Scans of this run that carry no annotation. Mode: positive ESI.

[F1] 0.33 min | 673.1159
(132.0041 32)
(140.8923 32)
(199.9904 67)
(204.0249 96)
(279.0564 42)
(315.0797 595)
(337.0624 1000)
(359.0414 59)
(381.0263 468)
(440.8737 36)
(508.0919 39)

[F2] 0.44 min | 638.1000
(101.9870 58)
(111.9057 56)
(123.0133 65)
(132.0654 402)
(136.1186 56)
(154.1199 63)
(160.0605 1000)
(196.9607 79)
(274.9974 59)
(293.0988 539)
(457.8757 64)
(509.2881 63)
(525.1016 69)

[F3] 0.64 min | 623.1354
(68.9532 32)
(166.0670 36)
(199.0740 38)
(223.0983 35)
(225.0552 186)
(243.0657 137)
(269.0445 97)
(271.1873 31)
(287.0555 456)
(305.0658 135)
(331.0453 1000)

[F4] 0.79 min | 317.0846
(65.0939 56)
(289.0612 168)
(317.0864 1000)

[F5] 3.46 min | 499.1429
(56.9653 930)
(70.9808 285)
(88.9911 107)
(241.0538 196)
(242.0259 65)
(243.0697 166)
(245.0504 28)
(257.0486 236)
(259.0645 761)
(260.0359 342)
(261.0801 645)
(274.0514 37)
(275.0595 193)
(277.0431 32)
(277.0753 122)
(278.0477 60)
(279.0915 111)
(287.0596 74)
(293.0696 35)
(305.0699 792)
(323.0804 1000)
(499.1429 576)

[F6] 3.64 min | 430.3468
(119.0857 34)
(172.0138 26)
(191.9086 29)
(199.1480 44)
(209.1334 37)
(213.2101 31)
(216.1820 56)
(227.1438 44)
(231.2052 48)
(245.1537 86)
(261.1839 33)
(323.2687 39)
(341.2785 59)
(358.2816 284)
(359.2881 1000)
(377.2990 463)
(378.3829 33)
(385.9963 36)
(420.0350 28)
(427.2501 34)

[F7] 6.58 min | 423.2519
(116.9720 238)
(116.9848 154)
(131.0004 150)
(145.0161 209)
(158.9956 297)
(170.9955 147)
(173.0112 475)
(174.9900 595)
(177.0058 385)
(181.0526 194)
(185.0113 130)
(187.0266 105)
(189.0060 799)
(191.0221 204)
(195.0686 190)
(199.0276 196)
(203.0221 244)
(213.0420 109)
(255.0887 120)
(341.2004 416)
(359.2099 1000)
(377.2206 465)

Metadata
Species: Homo sapiens
MS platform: Q Exactive
Study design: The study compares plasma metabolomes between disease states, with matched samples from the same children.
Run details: clinical group: other illness (unspecified); extract: methanol-water 4:1; material: blood plasma; method: C18 reverse phase, positive mode, Q Exactive
Dataset: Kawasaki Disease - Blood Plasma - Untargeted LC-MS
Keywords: blood, blood plasma, human, metabolomics, LC-MS, disease
